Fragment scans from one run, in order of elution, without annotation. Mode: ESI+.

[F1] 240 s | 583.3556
87.0416: 9, 89.0581: 56, 117.0898: 17, 133.0862: 100, 134.0873: 12, 144.0776: 9, 146.0942: 10, 155.0975: 12, 177.1119: 61, 199.0574: 7, 199.1272: 12, 203.9792: 8, 215.1252: 14, 221.1364: 31, 232.1298: 9, 239.1462: 9, 243.1574: 8, 254.1433: 22, 262.1252: 8, 271.1751: 8, 276.1559: 14, 373.2251: 8, 435.2181: 9, 569.3195: 8, 576.3547: 12, 577.6934: 23, 580.3339: 8, 581.3692: 11

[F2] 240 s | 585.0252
89.0589: 87, 117.0906: 12, 124.0805: 13, 133.0855: 100, 144.0766: 10, 146.0921: 10, 155.0988: 18, 166.0895: 20, 177.1110: 68, 188.1034: 10, 199.1269: 14, 210.1169: 10, 215.1288: 8, 221.1325: 10, 232.1335: 18, 243.1536: 12, 253.7920: 8, 257.8167: 10, 264.1574: 7, 265.1669: 18, 276.1582: 16, 339.1932: 10, 393.2122: 8, 397.2338: 8, 577.7061: 9, 579.3397: 9, 579.6956: 9, 582.0396: 10

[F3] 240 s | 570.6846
89.0595: 100, 90.0614: 21, 102.0676: 9, 117.0884: 10, 124.0802: 17, 126.0401: 9, 131.0714: 19, 133.0851: 58, 134.0861: 9, 146.0920: 14, 155.0980: 14, 157.0789: 9, 166.0917: 17, 175.0969: 14, 177.1117: 42, 210.1153: 15, 221.1406: 13, 228.8123: 9, 232.1351: 11, 239.1587: 10, 243.1663: 9, 268.8295: 10, 349.1956: 9, 366.2257: 9, 415.2556: 11, 533.9913: 10, 568.3868: 15, 568.6806: 9

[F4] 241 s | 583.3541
80.0514: 17, 87.0424: 13, 89.0578: 100, 124.0804: 9, 131.0708: 7, 133.0851: 79, 134.0912: 8, 144.0754: 22, 146.0919: 15, 155.1011: 12, 166.0903: 8, 168.1073: 18, 175.0982: 11, 177.1124: 62, 199.1258: 12, 210.1179: 9, 221.1375: 19, 254.1441: 12, 287.1783: 8, 295.6923: 9, 303.1675: 8, 372.2747: 8, 414.7746: 7, 567.3414: 7, 570.3627: 12, 577.6799: 19, 578.0125: 11, 583.3592: 8

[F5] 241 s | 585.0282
89.0584: 100, 102.0681: 21, 111.0709: 14, 117.0924: 15, 124.0856: 13, 133.0852: 77, 134.0866: 10, 144.0721: 10, 155.0980: 18, 166.0948: 13, 175.0995: 10, 177.1101: 52, 178.1083: 12, 190.1203: 10, 199.1218: 15, 210.1151: 21, 221.1376: 60, 227.1515: 12, 232.1335: 15, 243.1532: 42, 276.1572: 10, 283.1713: 14, 296.2104: 10, 301.8547: 10, 481.8607: 13, 564.3938: 13, 577.6818: 10, 578.0476: 11

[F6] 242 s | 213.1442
84.9435: 13, 89.0590: 14, 114.0913: 6, 128.0703: 10, 131.0679: 9, 145.0393: 6, 151.0735: 9, 158.9282: 5, 167.1425: 7, 186.1838: 6, 190.9889: 8, 195.1306: 9, 201.1140: 9, 206.9792: 6, 213.1460: 100

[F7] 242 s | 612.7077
80.0536: 15, 87.0436: 20, 89.0583: 65, 124.0802: 11, 131.0692: 13, 133.0846: 100, 146.0930: 12, 166.0866: 11, 177.1127: 61, 180.1014: 16, 199.1316: 12, 219.1189: 14, 221.1403: 36, 243.1502: 35, 265.1618: 16, 287.1410: 13, 287.1761: 11, 289.1634: 13, 302.1637: 11, 303.1688: 34, 319.1638: 14, 327.2104: 11, 356.1795: 10, 585.3513: 10, 605.7105: 21, 607.0333: 13, 607.3635: 17, 609.3450: 10

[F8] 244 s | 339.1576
99.0799: 7, 115.0751: 6, 126.0923: 5, 143.0822: 6, 148.1216: 6, 151.0964: 6, 158.0555: 9, 176.0965: 5, 180.0825: 6, 198.2222: 9, 199.0385: 6, 213.0739: 6, 215.0806: 6, 236.9212: 7, 256.0408: 6, 259.0567: 5, 267.1376: 5, 281.0288: 5, 286.0871: 7, 294.2532: 8, 303.2305: 6, 304.1768: 6, 317.1939: 5, 321.1751: 9, 330.1266: 9, 334.1808: 6, 337.1476: 16, 339.1538: 100

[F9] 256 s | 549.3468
89.0597: 20, 113.0578: 7, 169.1116: 7, 177.1122: 9, 196.0740: 6, 211.1054: 7, 215.0991: 8, 222.0883: 6, 227.1535: 8, 262.1709: 8, 271.1385: 8, 281.1673: 7, 299.1785: 76, 300.1823: 100, 301.1901: 20, 309.1322: 13, 350.1919: 7, 394.2380: 7, 422.2479: 7, 424.2565: 15, 425.2660: 9, 426.2796: 10, 428.2438: 7, 429.2076: 7, 460.2503: 7, 547.2894: 21, 547.3544: 16, 549.3409: 86

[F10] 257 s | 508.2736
89.0571: 6, 133.0858: 7, 159.0394: 4, 177.1153: 6, 215.1291: 7, 248.1664: 4, 289.2299: 5, 305.1643: 6, 318.2407: 17, 319.2472: 10, 340.2225: 5, 391.1933: 4, 410.3081: 100, 411.2008: 4, 411.2655: 4, 411.3084: 25, 428.3165: 9, 431.2560: 5, 431.3076: 5, 437.2382: 5, 505.2598: 4, 506.2797: 5, 508.2684: 66

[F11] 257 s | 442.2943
135.0839: 3, 158.0333: 3, 161.1314: 4, 173.0954: 3, 173.1214: 4, 175.1316: 3, 177.0517: 13, 193.0443: 3, 201.0633: 3, 250.1754: 3, 261.1146: 4, 277.1538: 3, 307.0918: 3, 320.2194: 3, 321.1693: 3, 325.1042: 3, 328.0191: 3, 350.2254: 4, 351.2387: 4, 373.1777: 3, 380.1759: 3, 407.2165: 3, 409.0611: 3, 412.2882: 6, 425.3079: 4, 426.3046: 4, 440.1960: 5, 442.2953: 100

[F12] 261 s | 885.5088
175.1369: 3, 255.9358: 4, 260.2148: 4, 267.1558: 3, 341.1753: 4, 343.1669: 16, 344.1736: 8, 425.2016: 3, 479.1772: 4, 502.2931: 7, 508.2411: 13, 510.2545: 3, 517.3193: 5, 561.3062: 5, 628.3835: 3, 633.3311: 9, 634.3438: 5, 635.3438: 17, 636.3546: 8, 709.2589: 4, 759.3951: 5, 760.4210: 23, 761.4313: 9, 762.4449: 7, 881.4818: 11, 882.4846: 7, 883.5026: 26, 885.5118: 100

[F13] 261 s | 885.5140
187.0364: 4, 248.1015: 6, 274.8920: 5, 325.1589: 7, 343.1667: 20, 345.1870: 8, 374.1136: 4, 376.1971: 7, 378.7616: 4, 390.2183: 14, 436.2146: 7, 501.2887: 5, 510.2564: 15, 551.3138: 6, 561.3173: 8, 616.9073: 6, 633.3262: 6, 634.3398: 5, 635.3500: 25, 636.3497: 5, 686.3939: 7, 759.4130: 9, 760.4261: 25, 761.4348: 17, 857.0312: 4, 882.4671: 4, 883.5121: 44, 885.5129: 100

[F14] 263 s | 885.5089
265.1298: 6, 283.1453: 7, 325.1577: 9, 327.1591: 6, 343.1622: 36, 344.1738: 6, 375.3004: 5, 392.2249: 6, 442.2749: 5, 449.2333: 7, 490.2344: 5, 491.3082: 6, 502.2660: 6, 503.2983: 6, 509.2508: 7, 510.2574: 9, 561.3206: 5, 633.3341: 5, 635.3527: 23, 636.3480: 11, 758.3923: 6, 759.4433: 5, 760.4296: 33, 761.4373: 27, 770.7214: 5, 882.4851: 9, 883.4973: 37, 885.5129: 100

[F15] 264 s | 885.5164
89.0641: 5, 125.0777: 4, 211.1287: 4, 343.1637: 32, 344.1711: 8, 390.2126: 4, 409.1582: 4, 411.2620: 5, 502.2872: 8, 508.2430: 5, 509.2465: 5, 510.2618: 15, 516.3148: 6, 517.3132: 4, 518.3210: 7, 562.3157: 8, 633.3238: 7, 634.3480: 8, 635.3488: 16, 636.3430: 4, 637.3631: 6, 643.4180: 5, 760.4257: 17, 761.4324: 11, 882.4900: 13, 882.5773: 5, 883.5036: 35, 885.5147: 100

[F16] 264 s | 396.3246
87.0427: 4, 87.0929: 4, 94.8619: 3, 105.0692: 3, 119.0858: 5, 120.0911: 2, 173.1028: 5, 186.1430: 4, 186.9238: 2, 201.1631: 3, 217.1327: 4, 222.1401: 3, 227.2101: 4, 235.1306: 5, 267.1349: 4, 293.0295: 3, 320.0871: 4, 329.1902: 3, 332.2318: 3, 349.2335: 3, 359.2301: 2, 368.2554: 3, 370.1670: 2, 377.2824: 4, 379.1368: 4, 386.7598: 3, 394.2015: 3, 396.3263: 100

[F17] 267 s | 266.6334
95.0839: 78, 105.0351: 45, 110.1032: 61, 115.0537: 82, 123.0806: 43, 134.1051: 59, 134.9412: 39, 143.0686: 45, 143.1065: 63, 157.0944: 75, 159.1173: 57, 162.0098: 51, 163.0752: 49, 164.1521: 71, 175.1092: 55, 197.0620: 51, 198.0402: 69, 203.1400: 45, 213.1557: 67, 218.1293: 100, 224.1304: 47, 225.0782: 61, 228.9121: 61, 230.1965: 47, 233.1152: 86, 257.1893: 67, 263.1337: 53, 265.1278: 73

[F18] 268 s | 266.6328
95.0875: 48, 99.9470: 45, 103.0370: 43, 115.0384: 65, 131.0820: 45, 131.9758: 48, 132.0003: 50, 136.0629: 55, 143.9947: 100, 150.0133: 57, 157.0977: 45, 162.0048: 55, 164.0206: 45, 167.1069: 45, 183.0886: 47, 185.0469: 65, 188.0798: 50, 197.1301: 43, 209.1310: 58, 218.1293: 55, 221.1129: 50, 226.1548: 65, 226.9253: 85, 229.1494: 45, 231.1414: 47, 233.0297: 43, 257.7413: 77, 259.2039: 57

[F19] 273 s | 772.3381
89.0577: 11, 133.0838: 6, 138.0582: 4, 185.2375: 4, 193.0501: 23, 194.0586: 4, 194.2459: 4, 237.0725: 6, 304.0505: 5, 309.1289: 5, 359.0758: 8, 360.0896: 5, 367.1312: 5, 385.0917: 100, 386.1005: 15, 429.0108: 5, 429.1220: 21, 430.1069: 4, 447.1246: 4, 471.2056: 5, 473.1412: 10, 499.1002: 5, 519.1826: 7, 600.2636: 5, 755.3165: 21, 765.8790: 5, 770.3678: 4, 772.3352: 47

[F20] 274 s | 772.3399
149.0221: 4, 166.0926: 5, 193.0499: 19, 237.0793: 9, 266.1740: 4, 359.0774: 5, 385.0927: 100, 386.0895: 11, 419.4131: 4, 429.1179: 21, 430.1105: 5, 455.1348: 4, 473.1305: 6, 517.1649: 5, 600.2585: 4, 609.8342: 6, 681.2662: 5, 755.3035: 20, 756.3094: 6, 772.3336: 28

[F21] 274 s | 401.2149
231.0798: 6, 398.3443: 16, 399.3448: 100, 401.2131: 41

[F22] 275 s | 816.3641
89.0566: 8, 149.0231: 9, 193.0517: 27, 230.0197: 7, 261.1479: 5, 297.0413: 10, 297.1279: 8, 341.0640: 17, 344.2590: 6, 359.0752: 22, 366.1176: 6, 371.2249: 5, 385.0907: 100, 386.0922: 36, 429.1177: 43, 430.1141: 6, 449.0962: 5, 473.1469: 20, 488.6973: 8, 524.0797: 5, 557.6002: 7, 565.6323: 6, 675.8088: 5, 720.0445: 6, 799.3364: 23, 800.3281: 5, 813.9545: 10, 816.3621: 65

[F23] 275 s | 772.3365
89.0565: 10, 149.0951: 6, 193.0494: 24, 194.0524: 14, 229.2016: 7, 237.0754: 8, 281.1076: 7, 283.8065: 8, 306.8443: 7, 341.0648: 8, 359.0770: 14, 360.0776: 12, 368.2143: 6, 384.0045: 6, 385.0891: 100, 386.0998: 25, 411.1754: 6, 429.1153: 18, 430.1200: 12, 473.1687: 9, 538.3613: 6, 646.1801: 7, 755.2850: 10, 755.3185: 11, 756.3032: 13, 769.2769: 11, 770.4371: 9, 772.3374: 71

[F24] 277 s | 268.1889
91.0535: 3, 115.1075: 2, 119.0831: 2, 144.0628: 2, 160.1181: 3, 194.9710: 3, 209.0720: 4, 213.0942: 2, 223.0430: 3, 230.1142: 5, 231.1006: 2, 231.1327: 2, 243.0965: 4, 246.9305: 3, 247.0070: 2, 255.0650: 3, 268.1881: 100

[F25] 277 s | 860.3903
89.0598: 10, 122.1563: 8, 133.0856: 9, 149.0285: 8, 193.0494: 12, 198.1382: 10, 237.0731: 9, 262.0852: 6, 279.1814: 7, 297.8094: 7, 341.0669: 14, 353.1739: 8, 359.0183: 9, 359.0778: 18, 369.1468: 7, 385.0920: 60, 386.0917: 18, 387.0919: 14, 429.1165: 60, 430.1218: 9, 462.7377: 8, 507.1833: 7, 517.1891: 6, 743.3149: 7, 814.9161: 6, 843.3712: 9, 844.3665: 7, 860.3845: 100

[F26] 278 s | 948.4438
98.0612: 10, 147.1206: 12, 177.1107: 18, 193.0513: 24, 237.1310: 13, 270.1668: 11, 359.0840: 16, 371.2123: 11, 385.0941: 100, 386.1013: 20, 429.1184: 43, 430.1239: 10, 473.1464: 10, 482.2331: 11, 509.2077: 11, 517.1753: 11, 518.1848: 16, 527.2939: 11, 531.2889: 11, 561.2151: 10, 583.3507: 11, 587.6960: 10, 654.9254: 10, 706.1034: 10, 800.1064: 16, 874.8270: 13, 932.4286: 17, 948.4557: 59

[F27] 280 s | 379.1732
107.0818: 5, 109.0985: 7, 129.0699: 4, 144.0907: 5, 151.0427: 5, 157.0974: 11, 176.8862: 7, 180.1018: 5, 180.1519: 9, 181.0922: 5, 181.1208: 4, 182.0704: 4, 217.9967: 6, 234.1697: 5, 239.1673: 6, 261.1505: 9, 296.9305: 5, 299.2137: 5, 300.1805: 5, 307.2210: 5, 319.1487: 11, 320.2380: 5, 343.2757: 5, 344.2663: 5, 345.2612: 4, 359.1854: 5, 377.2779: 6, 379.1707: 100

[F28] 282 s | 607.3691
89.0587: 8, 133.0832: 4, 166.0903: 5, 167.0929: 5, 194.1171: 5, 195.0955: 5, 197.1496: 8, 198.1530: 6, 210.1132: 4, 221.1070: 5, 224.0674: 5, 269.1335: 5, 293.1862: 4, 296.2160: 5, 301.1608: 7, 332.1991: 6, 378.0834: 5, 415.2631: 8, 426.2989: 4, 437.2336: 13, 438.2314: 6, 447.1829: 5, 478.2988: 5, 536.2661: 5, 568.9554: 6, 604.4474: 6, 605.3683: 12, 607.3660: 100

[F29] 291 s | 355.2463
81.0678: 5, 93.0653: 6, 99.9883: 10, 106.0697: 6, 149.0224: 7, 159.1188: 22, 175.1474: 6, 177.1682: 8, 178.0792: 8, 179.0936: 10, 180.0477: 6, 183.1152: 8, 185.1276: 7, 221.1551: 6, 229.1263: 6, 233.1234: 8, 235.1376: 7, 249.0492: 6, 253.1838: 5, 263.0761: 5, 295.1889: 6, 296.2261: 8, 337.1942: 8, 337.2450: 14, 353.1684: 13, 353.2135: 5, 353.2470: 13, 355.2484: 100

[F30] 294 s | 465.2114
119.0867: 10, 123.0770: 14, 145.1002: 18, 155.0812: 9, 162.1040: 9, 173.0966: 8, 175.1531: 8, 203.1456: 15, 225.1243: 11, 229.1547: 8, 237.1438: 8, 241.1743: 8, 248.1560: 12, 269.1499: 8, 272.1401: 8, 317.2060: 8, 325.1994: 10, 327.2238: 8, 347.1833: 17, 385.2217: 9, 405.1870: 23, 406.1901: 15, 444.2966: 12, 445.2841: 8, 449.2896: 8, 463.2287: 9, 463.2706: 10, 465.2131: 100

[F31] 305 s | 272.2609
188.1122: 6, 254.2465: 100, 255.2502: 19, 256.2599: 9, 272.2588: 68

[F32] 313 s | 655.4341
98.9831: 14, 145.1023: 6, 147.1179: 8, 213.1630: 5, 309.2580: 17, 325.2533: 54, 326.2563: 13, 335.2383: 7, 337.2520: 4, 353.2492: 17, 354.2511: 6, 355.2612: 14, 356.2667: 6, 371.2584: 100, 372.2618: 28, 373.2733: 15, 374.2781: 5, 389.2698: 45, 390.2691: 10, 391.2839: 24, 655.4374: 13

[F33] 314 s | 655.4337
98.9833: 11, 145.1010: 5, 147.1158: 10, 199.1480: 6, 213.1615: 4, 307.2422: 7, 325.2528: 61, 326.2567: 14, 335.2372: 8, 353.2475: 22, 354.2508: 6, 371.2580: 100, 372.2614: 27, 373.2680: 5, 389.2690: 49, 390.2726: 12, 655.4338: 15

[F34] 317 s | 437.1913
101.0631: 4, 103.0809: 4, 119.0870: 7, 121.0983: 5, 135.1143: 4, 163.1503: 4, 165.0874: 4, 197.1421: 5, 209.0532: 4, 277.2178: 4, 287.1669: 4, 332.0330: 4, 353.1435: 4, 379.2177: 4, 391.1516: 19, 399.3233: 9, 402.0924: 3, 409.1586: 14, 410.1497: 3, 414.1638: 7, 417.2222: 4, 424.1926: 4, 430.1331: 4, 432.1698: 5, 432.1962: 4, 435.2602: 5, 435.3137: 5, 437.1944: 100

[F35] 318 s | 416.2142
119.0848: 100, 120.0882: 12, 135.0801: 22, 391.1453: 5, 414.3381: 4, 416.2181: 6

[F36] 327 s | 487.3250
95.0852: 7, 105.0704: 4, 119.0845: 6, 121.1012: 8, 133.1018: 13, 159.1150: 5, 171.1173: 7, 175.1509: 10, 185.1315: 7, 213.1642: 7, 215.1827: 6, 217.0516: 5, 231.1695: 8, 233.1859: 7, 247.1634: 5, 253.1978: 7, 293.2106: 9, 353.2308: 14, 399.1478: 6, 405.1554: 6, 413.2551: 5, 433.2969: 7, 443.1508: 5, 444.1502: 6, 445.2706: 5, 449.2772: 5, 484.3095: 9, 487.3218: 100

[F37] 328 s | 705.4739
87.0426: 6, 121.0994: 6, 149.1307: 5, 159.1166: 4, 161.1310: 7, 167.1038: 4, 207.1427: 8, 209.1366: 4, 211.1478: 6, 215.1765: 9, 231.2172: 5, 269.1872: 5, 337.2539: 10, 339.2831: 5, 355.2651: 26, 357.2146: 4, 357.2804: 100, 358.2830: 39, 359.2832: 9, 373.2724: 10, 375.2867: 27, 405.1546: 7, 536.6400: 5, 630.2493: 4, 642.3191: 4, 699.3119: 5

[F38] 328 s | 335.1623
82.0735: 8, 187.1449: 8, 193.0475: 9, 195.0934: 8, 204.1404: 5, 225.0551: 9, 225.1648: 9, 263.1224: 6, 276.1532: 13, 315.2044: 8, 328.7170: 9, 333.2097: 6, 333.2271: 7, 333.2851: 14, 335.1591: 100

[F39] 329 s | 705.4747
109.0984: 5, 119.0844: 7, 133.0982: 7, 159.1182: 4, 161.1321: 6, 167.1078: 4, 181.1176: 6, 187.1459: 4, 227.1454: 7, 227.1753: 7, 245.1923: 5, 247.1725: 5, 254.2041: 5, 267.2114: 5, 282.1999: 5, 285.2213: 5, 319.2403: 7, 337.2518: 25, 338.2590: 8, 339.2693: 8, 355.2100: 6, 355.2621: 87, 356.2683: 20, 357.2790: 100, 358.2831: 21, 373.2713: 51, 374.2760: 8, 387.1494: 4

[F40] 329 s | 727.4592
169.1009: 6, 241.0903: 5, 351.1859: 4, 357.2765: 5, 358.2800: 7, 359.2801: 4, 413.2673: 100, 414.2721: 37, 415.2844: 51, 416.2855: 18, 427.1721: 4, 433.2939: 11, 434.2899: 7, 528.5502: 5, 663.2914: 5, 664.2951: 6, 667.2927: 5, 703.2794: 7, 724.3249: 6, 725.3368: 15

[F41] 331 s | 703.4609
147.1147: 6, 148.1176: 4, 159.1167: 9, 211.1470: 5, 213.1638: 4, 223.1482: 4, 230.1584: 4, 243.1758: 4, 261.1833: 5, 285.2265: 4, 309.2245: 5, 319.2411: 8, 320.2514: 5, 337.2530: 28, 338.2544: 7, 355.2635: 100, 356.2649: 20, 357.2775: 44, 358.2799: 7, 373.2719: 100, 374.2359: 5, 374.2741: 15

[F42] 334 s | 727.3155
119.0680: 8, 155.0863: 10, 157.0987: 9, 183.1154: 23, 198.1315: 8, 225.1755: 17, 226.1715: 9, 267.1846: 8, 283.1792: 7, 283.2117: 9, 285.1873: 16, 303.2016: 9, 387.1537: 10, 413.2603: 26, 414.2667: 14, 425.2339: 7, 429.7077: 7, 485.2459: 8, 552.2601: 7, 607.2571: 7, 617.0925: 7, 665.3102: 21, 667.3036: 18, 668.3024: 15, 703.3170: 13, 721.3087: 10, 725.3375: 80, 727.3192: 100

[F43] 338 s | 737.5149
133.1011: 57, 134.1028: 49, 151.1559: 44, 158.1038: 86, 171.1143: 51, 185.1268: 47, 258.2784: 46, 279.1770: 72, 297.1769: 47, 298.1856: 75, 407.2513: 51, 409.1628: 52, 413.2654: 90, 419.1776: 49, 439.2198: 46, 499.2307: 100, 537.2673: 48, 557.2823: 46, 563.1329: 46, 607.2326: 57, 619.2733: 46, 657.2883: 61, 657.3246: 76, 679.2911: 71, 717.3232: 87, 722.9185: 61, 727.4485: 52, 734.3497: 85

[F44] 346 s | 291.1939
89.0615: 7, 111.1116: 7, 143.0818: 6, 147.1215: 9, 149.1302: 8, 151.0959: 15, 152.1129: 7, 167.0010: 5, 172.0148: 8, 175.0709: 5, 179.0931: 8, 204.8684: 6, 207.0285: 8, 219.1390: 8, 223.0634: 6, 232.1210: 12, 233.1531: 6, 233.1723: 5, 245.1275: 5, 249.1229: 5, 249.1872: 100, 250.1919: 27, 272.2825: 6, 273.1323: 8, 275.2135: 12, 289.2943: 6, 291.1973: 60

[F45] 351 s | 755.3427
106.0733: 7, 120.0910: 8, 146.1059: 7, 185.1298: 10, 199.1246: 6, 253.2010: 7, 314.2186: 12, 371.2527: 7, 453.2542: 7, 455.2412: 14, 513.2850: 6, 515.2571: 10, 516.2601: 7, 575.2751: 7, 633.3244: 11, 635.3051: 16, 636.9846: 5, 675.3544: 5, 693.3550: 10, 695.3323: 15, 696.3287: 8, 733.3328: 5, 741.4656: 7, 751.3925: 6, 752.3699: 6, 753.3741: 83, 753.5000: 6, 755.3491: 100

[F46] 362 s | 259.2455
212.2375: 10, 230.2480: 100, 231.2539: 11, 240.2319: 38, 241.2366: 7, 259.2460: 31

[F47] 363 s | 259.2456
212.2384: 11, 230.2486: 100, 231.2516: 13, 240.2328: 34, 241.2341: 6, 259.2446: 30

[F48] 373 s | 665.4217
85.0994: 19, 87.0425: 17, 89.0578: 65, 102.0668: 21, 117.0920: 13, 121.0637: 24, 124.0778: 12, 133.0863: 100, 144.0777: 12, 146.0945: 13, 165.0909: 13, 177.1124: 46, 221.1328: 17, 247.2053: 27, 254.1431: 10, 265.1667: 11, 291.2291: 22, 352.7518: 14, 407.2033: 15, 658.1065: 16, 658.4297: 28, 659.7493: 19, 660.0772: 26, 660.4205: 13, 661.0811: 9, 661.4033: 11, 663.7704: 22, 665.4246: 82

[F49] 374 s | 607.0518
85.0999: 37, 87.0428: 16, 89.0583: 90, 102.0679: 16, 121.0630: 26, 127.1452: 28, 133.0850: 100, 155.0977: 16, 165.0925: 15, 166.0910: 14, 175.0972: 16, 177.1120: 79, 199.1261: 17, 210.1163: 20, 221.1372: 29, 243.1504: 15, 247.2050: 52, 291.2317: 34, 407.2045: 18, 451.2312: 18, 495.2512: 18, 599.7292: 17, 601.0492: 21, 601.3839: 19, 601.7130: 19, 605.0674: 23, 605.3976: 21, 607.0540: 43

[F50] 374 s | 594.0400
85.0999: 40, 87.0420: 17, 89.0585: 89, 102.0666: 15, 121.0632: 25, 124.0789: 12, 127.1454: 20, 131.0696: 13, 133.0847: 100, 155.1000: 12, 165.0888: 15, 166.0894: 13, 177.1106: 55, 210.1161: 14, 221.1385: 25, 247.2045: 30, 254.1401: 21, 291.2305: 27, 298.1707: 13, 333.2159: 18, 407.2034: 16, 451.2310: 12, 586.3696: 24, 586.7017: 19, 588.0215: 14, 588.3564: 15, 592.0435: 24, 592.3802: 31

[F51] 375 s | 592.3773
85.0999: 34, 87.0433: 22, 89.0582: 86, 121.0644: 23, 127.1466: 17, 131.0701: 14, 133.0844: 100, 155.0988: 14, 165.0903: 18, 166.0898: 25, 177.1114: 60, 188.1029: 24, 199.1248: 18, 210.1157: 19, 221.1373: 30, 232.1295: 17, 243.1491: 18, 247.2033: 20, 254.1422: 19, 265.1637: 21, 291.2301: 35, 333.2155: 13, 584.7190: 16, 586.3694: 21, 586.7034: 23, 588.0233: 16, 588.3585: 17, 592.3803: 37

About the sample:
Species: Homo sapiens
Instrument: maXis
Study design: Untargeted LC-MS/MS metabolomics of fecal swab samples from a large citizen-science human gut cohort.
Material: feces
Extract: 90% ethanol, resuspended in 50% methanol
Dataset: AmericanGut3K dataset
